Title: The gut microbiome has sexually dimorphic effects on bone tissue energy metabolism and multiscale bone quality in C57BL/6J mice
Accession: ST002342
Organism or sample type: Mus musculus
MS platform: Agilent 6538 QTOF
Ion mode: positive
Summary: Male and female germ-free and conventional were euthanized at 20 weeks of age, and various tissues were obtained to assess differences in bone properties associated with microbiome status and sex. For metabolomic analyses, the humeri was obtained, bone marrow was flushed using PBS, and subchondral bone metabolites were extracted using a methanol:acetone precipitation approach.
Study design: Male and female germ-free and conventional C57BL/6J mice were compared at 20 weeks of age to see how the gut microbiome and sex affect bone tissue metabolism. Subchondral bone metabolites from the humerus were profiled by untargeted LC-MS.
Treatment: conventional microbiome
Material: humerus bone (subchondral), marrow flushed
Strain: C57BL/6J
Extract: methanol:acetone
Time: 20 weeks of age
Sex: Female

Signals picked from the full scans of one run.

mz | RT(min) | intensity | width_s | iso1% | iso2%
396.904 | 2.55 | 8.8e3 | 20 | - | -
617.850 | 2.57 | 8.8e3 | 20 | - | -
507.300 | 2.62 | 2.4e4 | 12 | 49 | -
160.132 | 2.62 | 1.2e4 | 64 | - | -
447.901 | 2.62 | 1.1e4 | 34 | - | -
500.290 | 2.64 | 1.2e5 | 11 | 55 | -
522.300 | 2.64 | 4.9e4 | 23 | 58 | -
416.278 | 2.64 | 3.4e4 | 12 | - | -
118.120 | 2.64 | 2.1e4 | 101 | - | -
104.151 | 2.66 | 2.8e5 | 15 | - | -
105.951 | 2.66 | 7.1e4 | 90 | - | -
226.948 | 2.66 | 6.2e4 | 44 | - | -
508.280 | 2.66 | 2.2e4 | 10 | - | -
497.812 | 2.66 | 2.1e4 | 12 | - | -
158.959 | 2.66 | 1.9e4 | 50 | - | -
234.976 | 2.66 | 1.1e4 | 14 | - | -
993.567 | 2.66 | 1.0e4 | 5 | - | -
476.292 | 2.68 | 1.0e5 | 22 | 57 | -
120.101 | 2.68 | 3.2e4 | 90 | - | -
104.392 | 2.68 | 1.0e4 | 18 | - | -
430.908 | 2.68 | 8.3e3 | 5 | - | -
104.104 | 2.71 | 5.2e6 | 82 | 5 | -
393.206 | 2.71 | 7.6e5 | 14 | 17 | 3
388.249 | 2.71 | 3.3e4 | 14 | 24 | -
484.279 | 2.71 | 2.7e4 | 10 | 50 | -
473.813 | 2.71 | 2.2e4 | 12 | 49 | -
371.219 | 2.71 | 1.8e4 | 14 | - | -
945.565 | 2.71 | 1.3e4 | 7 | - | -
184.089 | 2.71 | 1.1e4 | 30 | - | -
973.619 | 2.71 | 1.1e4 | 20 | - | -
104.449 | 2.71 | 8.9e3 | 23 | - | -
409.178 | 2.73 | 1.9e5 | 12 | 17 | 10
498.806 | 2.73 | 4.1e4 | 22 | - | -
202.987 | 2.73 | 4.1e4 | 11 | - | -
162.109 | 2.73 | 2.1e4 | 19 | - | -
316.980 | 2.73 | 1.7e4 | 10 | - | -
105.150 | 2.73 | 9.4e3 | 30 | - | -
181.007 | 2.75 | 9.9e4 | 16 | 7 | -
449.021 | 2.75 | 1.3e4 | 7 | - | -
192.121 | 2.75 | 9.0e3 | 14 | - | -
313.048 | 2.78 | 4.8e4 | 18 | 14 | -
529.310 | 2.80 | 1.9e4 | 23 | 55 | -
218.962 | 2.84 | 1.3e4 | 18 | - | -
523.302 | 2.84 | 9.7e3 | 19 | - | -
537.293 | 2.84 | 8.7e3 | 7 | - | -
137.041 | 2.87 | 2.5e5 | 19 | 8 | -
291.062 | 2.87 | 6.5e4 | 20 | 13 | -
159.025 | 2.87 | 4.9e4 | 20 | - | -
530.287 | 2.87 | 3.8e4 | 10 | 59 | -
196.982 | 2.87 | 2.5e4 | 19 | - | -
519.823 | 2.87 | 1.8e4 | 19 | - | -
110.031 | 2.87 | 1.5e4 | 22 | - | -
140.103 | 2.87 | 1.3e4 | 12 | - | -
307.041 | 2.89 | 1.7e4 | 12 | - | -
119.032 | 2.89 | 1.4e4 | 20 | - | -
503.813 | 2.89 | 1.2e4 | 8 | 55 | -
139.910 | 2.89 | 8.4e3 | 19 | - | -
498.301 | 2.91 | 8.3e4 | 18 | 17 | -
432.274 | 2.91 | 6.9e4 | 12 | 22 | -
506.290 | 2.91 | 6.2e4 | 11 | 50 | -
495.827 | 2.91 | 2.9e4 | 19 | 43 | -
329.024 | 2.91 | 1.4e4 | 18 | - | -
123.939 | 2.91 | 1.2e4 | 23 | - | -
514.280 | 2.91 | 1.1e4 | 10 | 58 | -
989.591 | 2.91 | 9.5e3 | 11 | - | -
437.227 | 2.93 | 6.0e5 | 12 | 20 | 4
460.307 | 2.93 | 2.5e4 | 12 | - | -
415.250 | 2.93 | 1.7e4 | 12 | - | -
453.201 | 2.96 | 3.7e5 | 12 | 20 | 10
104.300 | 2.96 | 9.5e3 | 8 | - | -
112.046 | 2.98 | 1.8e4 | 34 | - | -
521.323 | 2.98 | 1.3e4 | 8 | - | -
166.128 | 2.98 | 1.2e4 | 54 | - | -
137.106 | 3.00 | 2.6e4 | 93 | - | -
152.115 | 3.00 | 1.8e4 | 37 | - | -
518.342 | 3.00 | 1.4e4 | 19 | - | -
124.086 | 3.03 | 9.8e5 | 46 | 8 | -
138.101 | 3.03 | 1.2e5 | 83 | 10 | -
266.068 | 3.03 | 1.6e4 | 31 | - | -
559.312 | 3.03 | 1.3e4 | 10 | 54 | -
551.828 | 3.03 | 8.6e3 | 16 | - | -
134.093 | 3.05 | 1.4e4 | 121 | - | -
544.313 | 3.07 | 3.0e4 | 20 | 61 | -
552.302 | 3.07 | 3.0e4 | 12 | 59 | -
385.171 | 3.07 | 1.6e4 | 8 | - | -
522.809 | 3.07 | 1.2e4 | 15 | - | -
541.841 | 3.07 | 1.0e4 | 16 | - | -
104.321 | 3.07 | 8.6e3 | 7 | - | -
371.159 | 3.09 | 6.5e4 | 19 | 19 | -
387.133 | 3.09 | 2.2e4 | 20 | - | -
476.299 | 3.12 | 4.4e4 | 11 | 26 | -
357.143 | 3.12 | 3.6e4 | 16 | - | -
439.141 | 3.12 | 1.6e4 | 11 | - | -
373.118 | 3.12 | 1.0e4 | 16 | - | -
520.315 | 3.14 | 9.4e4 | 18 | 51 | -
528.302 | 3.14 | 7.5e4 | 16 | 51 | -
517.835 | 3.14 | 2.5e4 | 18 | - | -
244.072 | 3.14 | 1.8e4 | 19 | - | -
536.286 | 3.14 | 1.8e4 | 16 | 60 | -
343.126 | 3.14 | 1.6e4 | 16 | - | -
